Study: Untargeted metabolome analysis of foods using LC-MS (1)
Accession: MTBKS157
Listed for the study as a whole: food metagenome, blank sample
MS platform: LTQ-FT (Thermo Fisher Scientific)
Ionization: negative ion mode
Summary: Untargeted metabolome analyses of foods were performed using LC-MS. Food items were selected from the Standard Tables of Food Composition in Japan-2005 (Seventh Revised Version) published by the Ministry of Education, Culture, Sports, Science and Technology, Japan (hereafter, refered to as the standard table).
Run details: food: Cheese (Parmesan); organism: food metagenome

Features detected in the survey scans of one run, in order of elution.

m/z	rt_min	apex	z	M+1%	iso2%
1252.655	42.34	1.6e5	-	-	-
1166.111	42.38	1.3e5	2	126	-
1100.073	42.38	9.6e4	2	132	-
311.140	42.46	8.1e4	1	18	-
741.356	42.50	1.5e5	1	33	6
687.418	42.66	1.1e5	1	36	9
1338.682	42.66	7.0e4	1	75	32
951.993	42.69	7.5e4	2	119	-
275.103	42.77	2.2e5	1	12	2
287.161	42.81	7.1e4	1	13	-
1299.579	42.85	1.7e5	2	129	-
900.445	42.85	9.6e4	1	47	13
702.382	42.85	7.0e4	1	39	7
275.103	42.99	4.5e5	1	12	1
551.214	42.99	1.5e5	1	27	4
809.477	43.03	1.2e5	1	41	11
294.098	43.03	8.1e4	1	17	-
1020.588	43.06	3.7e5	1	57	17
1066.594	43.06	2.4e5	1	62	18
1152.665	43.06	1.7e5	1	62	22
941.494	43.10	1.1e5	1	44	13
1137.607	43.13	2.6e5	1	61	22
987.477	43.20	3.7e5	1	48	13
781.895	43.27	9.0e4	2	83	-
567.293	43.49	2.7e5	1	32	5
1224.640	43.49	8.8e4	1	70	25
202.108	43.49	8.2e4	-	-	-
1244.664	43.56	1.2e5	1	66	23
924.483	43.67	2.5e5	1	48	15
976.546	43.67	1.5e5	1	49	13
626.330	43.70	9.7e4	1	30	4
1089.576	43.74	6.7e5	2	124	-
1106.515	43.77	1.9e5	2	118	-
1005.486	43.77	1.1e5	2	114	-
1188.653	43.77	1.0e5	2	134	-
618.260	43.80	6.9e4	1	35	6
547.229	43.83	8.4e4	1	22	5
344.114	43.83	8.3e4	1	20	-
202.108	43.89	5.5e5	-	-	-
1155.568	43.89	3.5e5	1	60	20
1310.678	43.89	1.6e5	1	71	32
1107.563	43.89	1.2e5	1	64	23
999.494	43.96	1.5e5	1	52	16
340.188	43.96	8.6e4	1	21	-
1158.641	44.03	7.1e4	2	130	-
1223.161	44.07	2.5e5	2	136	-
1324.717	44.07	1.3e5	2	136	-
1102.571	44.18	1.6e5	2	114	-
1240.172	44.27	2.1e5	2	130	-
202.108	44.30	6.8e5	-	-	-
405.224	44.36	6.9e5	1	16	1
1336.600	44.36	2.0e5	2	142	-
202.108	44.42	8.7e5	1	8	-
804.391	44.46	1.1e7	1	48	11
1099.653	44.50	1.1e5	1	64	23
992.409	44.50	1.0e5	1	51	14
202.109	44.54	4.1e5	-	-	-
693.408	44.62	1.4e5	1	33	6
787.434	44.68	1.4e5	1	37	9
1102.521	44.85	1.9e5	2	107	-
1235.645	44.89	8.1e4	1	69	31
916.487	44.93	9.0e4	2	105	-
795.439	44.96	9.7e4	1	41	10
1047.040	45.04	1.4e5	2	105	-
839.408	45.12	8.2e5	2	86	-
752.929	45.12	2.7e5	2	73	-
1098.557	45.18	1.9e6	1	57	16
1023.551	45.18	1.3e6	1	58	17
1159.064	45.18	1.0e5	2	149	-
1223.566	45.18	7.4e4	2	130	-
1304.612	45.33	6.9e4	2	124	-
1355.791	45.37	1.4e5	1	71	32
1307.609	45.41	2.8e5	2	149	-
1195.681	45.48	4.2e5	1	73	28
1149.677	45.48	2.0e5	1	67	20
854.439	45.51	1.6e5	1	41	9
1050.535	45.54	3.8e5	1	52	18
1024.518	45.75	3.5e5	2	99	-
776.417	45.79	1.9e5	1	41	12
1075.071	45.85	2.7e5	2	116	-
936.493	45.89	1.2e5	1	54	16
903.459	45.92	9.1e4	1	50	15
914.545	45.96	1.2e5	1	47	14
1159.112	45.96	1.1e5	2	133	-
819.434	46.00	1.5e5	2	93	-
1455.808	46.00	1.2e5	2	143	-
1265.689	46.03	1.1e5	1	76	30
655.381	46.10	1.7e5	1	34	6
1021.522	46.14	7.7e4	2	114	-
1025.527	46.21	3.2e5	2	117	-
960.517	46.21	1.7e5	2	101	-
1220.645	46.24	1.1e5	1	74	31
894.507	46.31	3.3e5	1	49	13
996.502	46.42	3.1e5	1	50	17
1409.737	46.48	4.4e5	2	144	-
1094.591	46.64	1.8e6	2	123	-
236.093	46.64	1.2e6	1	14	-
739.413	46.64	2.5e5	1	34	7
1213.141	46.69	7.2e5	2	149	-
833.440	46.69	1.1e5	1	45	11
1331.693	46.69	7.6e4	2	160	-
1163.623	46.73	1.2e5	1	63	22
976.515	46.73	8.0e4	1	52	15
675.351	46.76	1.2e5	1	38	6
1299.638	46.88	1.8e5	1	68	28
1021.547	46.88	1.3e5	1	61	20
473.192	46.92	1.1e6	1	23	2
236.093	46.95	2.9e6	1	8	1
1211.644	46.95	2.1e6	1	69	-
983.455	46.95	1.5e5	1	53	12
1081.569	46.95	7.5e4	1	55	20
746.354	46.98	2.0e5	1	36	6
1298.680	47.05	4.6e5	-	-	-
1300.686	47.08	1.4e5	1	32	-
236.093	47.10	1.8e6	-	-	-
1312.661	47.17	1.4e6	2	145	-
1299.683	47.17	3.5e5	-	-	-
1448.775	47.20	1.6e5	1	77	40
1312.602	47.20	1.4e5	2	139	-
807.429	47.20	1.3e5	1	47	12
1122.618	47.23	1.2e6	1	59	20
1458.204	47.23	1.1e6	2	166	-
645.307	47.29	9.3e4	1	34	-
838.437	47.29	7.1e4	2	97	-
570.329	47.32	3.0e5	1	32	6
974.000	47.35	6.4e5	2	109	-
893.487	47.41	2.7e5	1	48	9
1262.691	47.41	8.7e4	1	66	28
1382.714	47.59	2.3e5	1	81	37
301.177	47.62	7.6e4	1	15	-
896.523	47.62	7.0e4	1	55	18
733.391	47.69	2.3e5	1	39	9
1320.719	47.69	1.5e5	1	76	29
1184.608	47.75	6.9e5	1	69	24
695.361	47.75	7.0e4	2	73	-
544.259	47.78	8.4e4	1	27	6
1391.731	47.82	8.2e4	1	93	32
1333.730	47.86	1.7e5	1	76	30
917.476	47.89	9.9e4	1	48	14
1342.229	47.96	5.0e5	2	145	-
1060.551	47.96	9.9e4	2	115	-
939.019	48.00	1.8e5	2	106	-
1041.556	48.03	7.1e4	2	131	-
993.575	48.31	1.9e5	1	54	16
903.461	48.63	3.4e5	1	47	12
301.177	48.70	6.9e4	1	18	-
669.396	48.73	1.2e6	1	32	5
951.458	48.81	3.6e6	1	53	12
995.560	48.81	6.9e4	2	110	-
1353.699	48.84	2.6e5	1	83	34
1345.690	48.87	4.8e5	2	164	-
1253.662	48.90	2.8e5	1	69	27
844.925	48.99	2.7e5	2	84	-
1297.693	49.17	1.3e5	1	80	30
966.470	49.25	7.3e4	1	47	12
873.946	49.37	8.2e4	2	94	-
1254.184	49.51	1.4e5	2	141	-
895.950	49.55	2.7e6	2	96	-
586.361	49.55	8.3e4	1	37	6
1384.660	49.58	1.9e5	1	85	32
1231.152	49.61	1.1e5	2	143	-
1164.622	49.64	7.7e4	2	135	-
909.451	49.68	2.4e5	1	51	17
1041.565	49.70	7.8e5	2	123	-
889.464	49.70	6.1e5	2	99	-
1195.673	49.70	2.3e5	1	64	26
1210.666	49.70	8.2e4	2	131	-
892.969	49.76	7.9e5	2	101	-
1006.562	49.76	1.8e5	1	56	17
1135.584	49.80	1.3e5	2	101	-
901.467	49.83	1.1e5	2	114	-
838.414	49.83	8.8e4	1	45	14
1313.621	49.87	1.4e5	1	77	31
749.338	49.87	8.7e4	2	83	-
294.134	49.94	7.2e5	1	13	1
589.276	49.94	4.8e5	1	27	4
1052.103	49.94	2.9e5	2	117	-
1075.105	49.94	2.6e5	2	115	-
1199.675	49.94	1.2e5	2	140	-
1281.131	49.94	9.0e4	2	154	-
838.939	50.02	6.9e4	2	94	-
1094.622	50.09	4.6e5	1	63	23
607.345	50.13	1.2e5	1	29	-
843.105	50.20	6.8e4	-	-	-
1359.200	50.39	7.7e4	1	48	-
951.001	50.39	7.0e4	2	103	-
984.545	50.45	4.3e5	2	103	-
1352.729	50.48	1.3e6	1	80	34
1460.760	50.50	1.6e5	1	81	42
1030.544	50.54	9.2e5	2	109	-
946.008	50.57	2.6e5	2	99	-
805.881	50.57	1.1e5	2	96	-
683.415	50.60	7.3e4	1	40	-
1109.591	50.63	4.6e5	1	64	19
774.912	50.63	1.6e5	2	82	-
410.230	50.66	9.0e4	1	22	-
768.465	50.69	1.7e7	1	46	11
1015.526	50.73	3.1e5	2	127	-
966.565	50.88	2.6e6	1	54	15
1428.757	51.00	1.2e5	2	164	-
